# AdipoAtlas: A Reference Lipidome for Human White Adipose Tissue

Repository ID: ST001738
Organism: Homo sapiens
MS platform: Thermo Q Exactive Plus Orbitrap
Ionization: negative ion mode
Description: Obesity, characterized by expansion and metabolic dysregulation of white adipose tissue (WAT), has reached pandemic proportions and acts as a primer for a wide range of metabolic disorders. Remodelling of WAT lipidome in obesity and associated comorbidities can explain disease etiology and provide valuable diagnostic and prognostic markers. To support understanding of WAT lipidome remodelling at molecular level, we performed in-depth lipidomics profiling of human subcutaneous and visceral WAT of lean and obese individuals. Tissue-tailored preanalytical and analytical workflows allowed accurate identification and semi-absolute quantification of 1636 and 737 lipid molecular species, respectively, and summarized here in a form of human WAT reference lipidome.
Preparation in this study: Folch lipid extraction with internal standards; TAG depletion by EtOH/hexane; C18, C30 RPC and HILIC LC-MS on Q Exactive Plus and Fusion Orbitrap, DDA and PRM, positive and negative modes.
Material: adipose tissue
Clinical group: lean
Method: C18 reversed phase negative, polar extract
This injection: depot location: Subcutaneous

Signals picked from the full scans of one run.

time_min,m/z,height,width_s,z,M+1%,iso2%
23.00,1027.821,3.7e4,11,-,-,-
23.01,391.896,4.0e4,33,-,-,-
23.03,634.890,8.5e4,135,-,-,-
23.03,740.846,6.2e4,42,-,-,-
23.03,776.813,4.3e4,66,-,-,-
23.03,704.814,3.9e4,67,-,-,-
23.04,786.842,8.2e4,110,-,-,-
23.06,181.976,4.4e4,8,-,-,-
23.08,165.979,2.3e5,164,-,-,-
23.08,205.014,5.5e4,58,-,-,-
23.08,137.035,7.0e4,477,-,-,-
23.09,567.904,3.5e4,69,-,-,-
23.11,673.874,3.7e4,40,-,-,-
23.12,640.838,7.8e4,111,-,-,-
23.12,850.818,5.4e4,63,-,-,-
23.15,105.017,1.1e5,281,-,-,-
23.16,134.865,1.0e6,6,-,-,-
23.18,112.987,6.1e4,8,-,-,-
23.19,527.871,3.5e4,81,-,-,-
23.21,848.771,5.2e4,8,-,-,-
23.23,134.047,5.0e4,262,-,-,-
23.26,104.954,2.3e5,354,-,-,-
23.26,714.843,1.4e5,117,-,-,-
23.26,928.834,4.5e4,39,-,-,-
23.32,646.856,2.0e5,130,-,-,-
23.33,134.865,9.6e5,66,-,-,-
23.34,792.859,1.3e5,121,-,-,-
23.34,672.858,8.4e4,122,-,-,-
23.35,724.872,2.4e5,126,-,-,-
23.35,860.846,8.5e4,59,-,-,-
23.38,590.902,4.7e4,54,-,-,-
23.38,181.976,4.0e4,17,-,-,-
23.42,570.836,5.4e4,84,-,-,-
23.43,500.852,8.5e4,126,-,-,-
23.43,636.827,5.9e4,70,-,-,-
23.43,181.976,4.2e4,7,-,-,-
23.44,578.868,3.3e5,133,-,-,-
23.59,181.976,3.9e4,5,-,-,-
23.60,139.007,3.1e5,574,-,-,-
23.60,1324.934,5.1e4,12,1,42,-
23.60,205.014,4.7e4,22,-,-,-
23.63,160.976,1.8e5,71,-,-,-
23.65,1323.931,4.9e4,23,-,-,-
23.66,114.990,9.1e4,355,-,-,-
23.69,160.976,1.7e5,4,-,-,-
23.72,160.976,1.7e5,5,-,-,-
23.73,112.983,4.6e4,3,-,-,-
23.81,205.013,3.9e4,6,-,-,-
23.84,181.976,3.5e4,13,-,-,-
23.85,1337.947,4.2e4,22,1,70,51
23.85,725.875,4.1e4,81,-,-,-
23.91,181.976,3.6e4,7,-,-,-
23.92,580.865,9.6e4,131,-,-,-
23.93,117.055,4.4e4,125,-,-,-
23.94,928.834,4.1e4,24,-,-,-
23.95,568.839,8.0e4,121,-,-,-
23.99,181.976,4.0e4,2,-,-,-
24.00,657.888,5.8e4,104,-,-,-
24.05,160.976,1.8e5,17,-,-,-
24.05,1351.962,3.4e4,21,1,78,-
24.07,213.078,2.1e5,710,-,-,-
24.15,138.987,4.8e4,85,-,-,-
24.16,239.129,3.4e4,24,-,-,-
24.16,181.976,4.1e4,13,-,-,-
24.17,206.972,2.0e5,54,-,-,-
24.20,160.976,2.0e5,11,-,-,-
24.21,205.014,7.0e4,20,-,-,-
24.22,761.596,8.0e4,23,-,-,-
24.23,181.976,4.3e4,2,-,-,-
24.28,181.976,3.7e4,2,-,-,-
24.29,160.976,2.1e5,3,-,-,-
24.31,181.976,3.5e4,3,-,-,-
24.33,160.976,1.9e5,4,-,-,-
24.33,112.987,6.8e4,8,-,-,-
24.33,928.834,4.5e4,23,-,-,-
24.33,762.599,4.0e4,23,-,-,-
24.33,506.861,3.5e4,23,-,-,-
24.34,708.825,4.1e4,22,-,-,-
24.34,808.833,3.6e4,21,-,-,-
24.37,556.873,4.3e4,26,-,-,-
24.39,716.839,3.6e4,23,-,-,-
24.43,648.852,6.5e4,23,-,-,-
24.44,854.829,4.1e4,22,1,32,-
24.44,181.976,3.6e4,4,-,-,-
24.44,112.999,3.6e4,16,-,-,-
24.45,228.963,9.7e4,40,-,-,-
24.45,537.900,7.6e4,24,-,-,-
24.46,160.976,2.1e5,6,-,-,-
24.48,657.888,5.8e4,24,-,-,-
24.48,725.875,4.1e4,20,1,39,-
24.48,511.884,4.4e4,25,-,-,-
24.49,115.920,2.9e5,38,-,-,-
24.49,646.856,2.0e5,23,-,-,-
24.49,714.843,1.3e5,23,-,-,-
24.49,704.814,5.2e4,18,-,-,-
24.49,638.824,3.9e4,19,-,-,-
24.49,583.883,3.6e4,25,-,-,-
24.50,165.979,2.1e5,76,-,-,-
24.50,792.859,1.5e5,23,-,-,-
24.50,263.877,7.0e4,21,-,-,-
24.50,662.829,4.1e4,22,-,-,-
24.50,579.872,3.9e4,23,-,-,-
24.53,640.838,6.5e4,23,-,-,-
24.53,850.818,5.4e4,22,-,-,-
24.54,375.909,3.5e4,29,-,-,-
24.55,740.846,5.8e4,23,-,-,-
24.55,636.827,5.5e4,22,-,-,-
24.55,160.976,2.0e5,8,-,-,-
24.55,718.855,1.1e5,24,1,20,-
24.55,782.830,8.9e4,22,-,-,-
24.55,860.846,7.8e4,22,-,-,-
24.55,568.839,6.7e4,22,-,-,-
24.55,594.842,5.5e4,24,-,-,-
24.55,570.836,5.4e4,19,-,-,-
24.55,181.976,3.7e4,7,-,-,-
24.55,527.871,3.7e4,13,-,-,-
24.55,265.875,3.5e4,19,-,-,-
24.56,724.872,2.6e5,24,-,-,-
24.56,580.865,1.1e5,25,-,-,-
24.56,702.877,6.1e4,23,-,-,-
24.56,605.887,5.0e4,24,-,-,-
24.56,996.821,3.5e4,8,-,-,-
24.61,187.942,9.0e4,453,-,-,-
24.67,187.097,3.9e4,114,-,-,-
24.68,228.963,1.0e5,5,-,-,-
24.71,112.987,7.0e4,7,-,-,-
24.71,205.014,5.6e4,12,-,-,-
24.71,204.017,5.2e4,20,-,-,-
24.72,160.976,2.2e5,10,-,-,-
24.72,204.124,1.1e5,34,-,-,-
24.73,228.963,1.0e5,34,-,-,-
24.74,181.976,3.7e4,2,-,-,-
24.76,205.014,6.0e4,13,-,-,-
24.77,137.024,1.0e5,326,-,-,-
24.77,181.976,3.7e4,3,-,-,-
24.83,231.931,2.0e5,533,-,-,-
24.92,181.976,4.0e4,10,-,-,-
24.93,160.976,2.0e5,8,-,-,-
24.98,364.877,8.4e4,163,-,-,-
25.01,115.920,2.8e5,19,-,-,-
25.02,206.972,2.1e5,29,-,-,-
25.02,657.888,6.7e4,161,-,-,-
25.06,181.976,4.5e4,9,-,-,-
25.06,366.874,5.7e4,162,-,-,-
25.08,134.865,9.9e5,47,-,-,-
25.13,442.893,4.9e5,198,-,-,-
25.13,578.868,3.6e5,161,-,-,-
25.13,782.830,9.4e4,160,-,-,-
25.13,568.840,8.5e4,158,-,-,-
25.14,374.906,5.2e5,345,-,-,-
25.14,537.900,8.9e4,158,-,-,-
25.14,500.852,8.8e4,158,-,-,-
25.14,594.842,7.3e4,160,-,-,-
25.14,716.839,4.8e4,99,-,-,-
25.14,390.880,4.0e4,199,-,-,-
25.14,527.871,3.6e4,39,-,-,-
25.15,428.961,5.2e4,159,-,-,-
25.17,181.976,4.5e4,15,-,-,-
25.18,115.920,2.9e5,8,-,-,-
25.18,646.856,2.2e5,160,-,-,-
25.18,521.913,1.5e5,199,-,-,-
25.18,579.872,4.7e4,27,-,-,-
25.18,323.909,4.6e4,159,-,-,-
25.18,996.821,3.6e4,8,-,-,-
25.19,160.976,2.0e5,10,-,-,-
25.25,160.976,2.0e5,3,-,-,-
25.26,570.836,5.9e4,155,-,-,-
25.27,115.920,2.7e5,7,-,-,-
25.29,706.811,3.5e4,17,-,-,-
25.32,160.976,2.1e5,7,-,-,-
25.45,112.983,6.0e4,30,-,-,-
25.50,138.019,7.5e4,551,-,-,-
25.50,112.983,6.3e4,3,-,-,-
25.55,205.014,4.6e4,26,-,-,-
25.55,918.805,4.0e4,84,-,-,-
25.59,115.920,2.7e5,48,-,-,-
25.66,102.957,5.8e5,360,-,-,-
25.66,648.852,7.7e4,159,-,-,-
25.66,186.981,5.5e4,293,-,-,-
25.66,638.824,5.0e4,22,-,-,-
25.67,510.881,4.5e5,163,-,-,-
25.67,308.916,2.6e5,346,-,-,-
25.67,317.951,2.2e5,346,-,-,-
25.67,401.925,1.1e5,165,-,-,-
25.75,181.976,4.1e4,5,-,-,-
25.76,160.976,2.1e5,6,-,-,-
25.79,205.014,4.3e4,9,-,-,-
25.81,218.934,3.9e4,10,-,-,-
25.82,333.938,1.6e5,167,-,-,-
25.82,134.865,1.1e6,50,-,-,-
25.83,250.964,7.4e4,228,-,-,-
25.84,624.861,3.9e4,107,-,-,-
25.86,511.884,4.7e4,160,-,-,-
25.88,160.976,2.1e5,6,-,-,-
25.89,376.903,1.7e5,336,-,-,-
25.94,160.976,2.1e5,2,-,-,-
25.95,662.829,4.6e4,92,-,-,-
25.95,181.976,4.5e4,19,-,-,-
25.95,238.931,6.0e5,352,-,-,-
25.96,458.868,5.7e4,162,-,-,-
26.00,160.976,2.1e5,4,-,-,-
26.00,339.911,3.5e4,112,-,-,-
26.01,526.855,7.7e4,160,-,-,-
26.02,444.890,1.7e5,164,-,-,-
26.03,134.865,1.1e6,11,-,-,-
26.03,205.014,4.2e4,9,-,-,-
26.04,172.929,3.8e4,119,-,-,-
26.07,387.114,5.8e4,3,-,-,-
26.08,165.979,2.0e5,114,-,-,-
26.12,307.922,4.7e4,131,-,-,-
26.14,443.897,4.7e4,101,-,-,-
26.18,160.976,2.2e5,14,-,-,-
26.20,725.875,4.0e4,50,-,-,-
26.21,306.919,7.7e5,349,-,-,-
26.21,112.983,6.5e4,8,-,-,-
26.21,181.976,4.4e4,13,-,-,-
26.21,205.014,3.9e4,15,-,-,-
26.21,460.865,3.4e4,34,-,-,-
26.21,459.884,3.8e4,107,-,-,-
26.24,502.849,6.0e4,158,-,-,-
26.25,298.887,9.1e4,196,-,-,-
26.25,595.858,3.4e4,76,-,-,-
26.30,160.976,2.2e5,7,-,-,-
26.32,386.939,6.2e4,303,-,-,-
26.33,512.878,1.6e5,162,-,-,-
26.33,155.874,1.2e5,198,-,-,-
26.33,265.875,4.8e4,57,-,-,-
26.33,714.843,1.6e5,160,-,-,-
26.33,704.815,5.1e4,155,-,-,-
26.34,432.865,7.8e4,160,-,-,-
26.39,160.976,2.1e5,2,-,-,-
26.41,181.976,3.8e4,4,-,-,-
26.42,160.976,2.1e5,2,-,-,-
26.43,292.986,6.6e4,172,-,-,-
26.45,157.011,1.8e5,440,-,-,-
26.45,636.827,6.2e4,158,-,-,-
26.48,469.912,1.0e5,160,-,-,-
26.53,772.802,3.8e4,143,-,-,-
26.56,580.865,1.4e5,160,-,-,-
26.56,181.976,4.3e4,10,-,-,-
26.56,205.014,3.9e4,16,-,-,-
26.59,232.931,3.4e4,74,-,-,-
26.60,605.887,6.8e4,160,-,-,-
26.64,160.976,2.2e5,10,-,-,-
26.67,522.914,6.1e4,164,-,-,-
26.68,181.976,5.3e4,35,-,-,-
26.68,496.948,4.8e4,147,-,-,-
26.69,160.976,2.1e5,3,-,-,-
26.72,296.890,1.2e5,164,-,-,-
26.72,391.896,3.6e4,106,-,-,-
26.73,160.976,2.1e5,5,-,-,-
26.74,197.963,1.1e5,204,-,-,-
26.75,310.931,6.8e5,55,-,-,-
26.76,240.928,2.0e5,349,-,-,-
26.76,205.014,4.8e4,24,-,-,-
26.77,115.920,2.7e5,8,-,-,-
26.77,318.952,7.7e4,306,-,-,-
26.78,228.963,1.2e5,98,-,-,-
26.78,300.902,1.1e5,155,-,-,-
26.78,360.974,6.5e4,195,-,-,-
26.83,564.936,3.8e4,157,-,-,-
26.84,673.874,4.1e4,134,-,-,-
26.85,556.873,5.4e4,140,-,-,-
26.87,160.976,2.3e5,6,-,-,-
26.87,434.862,5.2e4,157,-,-,-
26.89,172.941,5.3e4,225,-,-,-
26.92,776.813,6.2e4,57,-,-,-
26.94,115.920,2.6e5,8,-,-,-
26.95,134.866,6.7e5,44,-,-,-
26.99,170.944,1.3e5,351,-,-,-
26.99,322.893,3.9e4,51,-,-,-
27.03,121.913,3.6e4,102,-,-,-
27.03,174.960,3.5e4,7,-,-,-
27.04,100.933,2.3e5,56,-,-,-
27.05,115.920,2.9e5,18,-,-,-
27.05,531.883,3.7e4,70,-,-,-
27.10,299.919,5.5e4,301,-,-,-
27.11,172.958,4.6e4,12,-,-,-
27.12,265.950,9.6e4,163,-,-,-
27.13,121.944,3.5e4,38,-,-,-
27.21,160.976,2.1e5,6,-,-,-
27.23,436.877,1.4e5,134,-,-,-
27.26,181.976,4.5e4,17,-,-,-
27.29,160.976,2.1e5,3,-,-,-
27.30,368.889,1.9e5,130,-,-,-
27.30,504.864,1.6e5,130,-,-,-
27.30,640.838,1.1e5,86,-,-,-
27.30,395.908,4.4e4,40,-,-,-
27.31,115.920,2.8e5,15,-,-,-
27.31,370.886,6.4e4,107,-,-,-
27.31,574.848,5.0e4,89,-,-,-
27.31,335.896,4.7e4,77,-,-,-
27.37,488.886,5.3e4,158,-,-,-
27.38,451.291,1.2e5,15,-,-,-
27.41,160.976,2.3e5,6,-,-,-
27.42,642.835,3.8e4,33,-,-,-
27.42,356.887,3.7e4,14,-,-,-
27.42,205.014,3.7e4,25,-,-,-
27.43,850.818,5.8e4,14,-,-,-
27.44,537.860,4.2e4,11,-,-,-
27.45,588.897,1.1e6,162,1,11,-
27.45,792.859,1.6e5,160,-,-,-
27.45,572.851,1.4e5,106,-,-,-
27.45,263.877,1.1e5,158,-,-,-
27.45,438.874,5.5e4,71,-,-,-
27.45,469.872,4.3e4,28,-,-,-
27.45,174.960,3.6e4,21,-,-,-
27.46,656.885,5.3e5,160,-,-,-
27.46,129.975,3.8e5,357,-,-,-
27.46,724.872,2.8e5,160,-,-,-
27.46,860.846,9.8e4,159,-,-,-
27.46,402.884,9.2e4,28,-,-,-
27.46,740.846,8.5e4,5,-,-,-
27.46,702.877,7.9e4,7,1,28,-
27.46,401.885,7.8e4,133,-,-,-
27.46,708.826,7.8e4,10,-,-,-
27.46,265.875,5.5e4,64,-,-,-
27.46,808.833,4.7e4,6,-,-,-
27.46,174.950,4.4e4,24,-,-,-
27.47,650.868,4.3e5,29,1,12,-
27.47,536.884,2.3e5,159,1,10,-
27.47,566.903,2.2e5,159,1,21,-
27.47,468.896,2.2e5,201,1,11,-
27.47,604.871,2.2e5,15,1,13,-
27.47,400.909,1.5e5,346,-,-,-
27.47,854.829,1.1e5,11,1,25,-
27.47,922.817,7.3e4,7,-,-,-
27.47,662.842,6.7e4,5,-,-,-
27.47,928.834,5.2e4,12,-,-,-
27.47,404.881,5.0e4,56,-,-,-
27.47,719.858,4.6e4,18,-,-,-
27.47,798.817,3.7e4,4,-,-,-
27.47,870.804,3.6e4,4,-,-,-
27.47,367.906,3.5e4,6,-,-,-
27.48,786.842,1.6e5,9,1,25,-
27.48,634.890,1.5e5,9,1,20,-
27.48,264.934,6.3e4,222,-,-,-
27.48,770.865,5.3e4,4,-,-,-
27.48,379.930,4.3e4,8,-,-,-
27.48,844.800,4.0e4,10,-,-,-
27.48,582.880,7.3e5,61,1,10,5
27.48,332.922,1.3e5,346,-,-,-
27.48,526.866,1.2e5,6,-,-,-
27.48,672.858,1.2e5,160,-,-,-
27.48,333.898,9.7e4,127,-,-,-
27.48,128.959,6.8e4,7,-,-,-
27.48,112.988,6.5e4,3,-,-,-
27.48,506.861,5.9e4,65,-,-,-
27.48,406.880,4.5e4,27,-,-,-
27.48,990.804,4.3e4,6,-,-,-
27.48,730.829,3.6e4,9,-,-,-
27.49,514.893,9.9e5,82,1,10,4
27.49,159.979,5.0e5,6,1,13,-
27.49,430.928,4.0e5,31,1,14,14
27.49,114.988,3.3e5,7,1,15,16
27.49,718.855,3.0e5,11,-,-,-
27.49,498.915,2.6e5,159,1,17,18
27.49,227.967,2.3e5,6,1,23,-
27.49,322.904,2.1e5,9,-,-,-
27.49,390.891,1.4e5,16,-,-,-
27.49,458.879,1.3e5,11,-,-,-
27.49,352.912,1.2e5,160,-,-,-
27.49,666.841,1.1e5,5,-,-,-
27.49,295.953,1.1e5,6,1,31,-
27.49,594.854,8.4e4,9,-,-,-
27.49,734.829,8.0e4,5,-,-,-
27.49,696.860,7.9e4,4,-,-,-
27.49,724.812,6.8e4,3,-,-,-
27.49,396.891,6.4e4,12,-,-,-
27.49,802.816,5.9e4,4,-,-,-
27.49,476.921,5.1e4,4,-,-,-
27.49,792.799,4.9e4,6,-,-,-
27.49,860.786,4.8e4,4,-,-,-
27.49,288.900,4.7e4,12,-,-,-
27.49,382.911,4.3e4,10,-,-,-
27.49,361.776,4.2e4,4,-,-,-
27.49,334.897,3.9e4,37,-,-,-
27.49,164.935,3.8e4,2,-,-,-
27.49,365.771,3.7e4,5,-,-,-
27.49,544.908,3.7e4,3,-,-,-
27.50,446.905,1.0e6,75,1,8,4
27.50,130.983,3.0e5,7,1,15,15
27.50,254.917,2.5e5,6,-,-,-
27.50,186.929,2.5e5,6,-,-,-
27.50,598.854,1.5e5,5,-,-,-
27.50,530.867,1.4e5,6,-,-,-
27.50,628.873,1.4e5,3,-,-,-
27.50,462.879,1.1e5,5,-,-,-
27.50,216.937,1.1e5,9,-,-,-
27.50,148.949,9.6e4,6,-,-,-
27.50,164.947,9.5e4,5,-,-,-
27.50,780.825,9.0e4,5,1,30,-
27.50,656.824,8.4e4,4,-,-,-
27.50,588.837,8.3e4,5,-,-,-
27.50,284.924,7.7e4,114,-,-,-
27.50,354.909,6.9e4,17,-,-,-
27.50,420.899,6.1e4,163,-,-,-
27.50,363.773,5.3e4,5,-,-,-
27.50,916.800,4.8e4,3,-,-,-
27.50,764.847,4.4e4,4,-,-,-
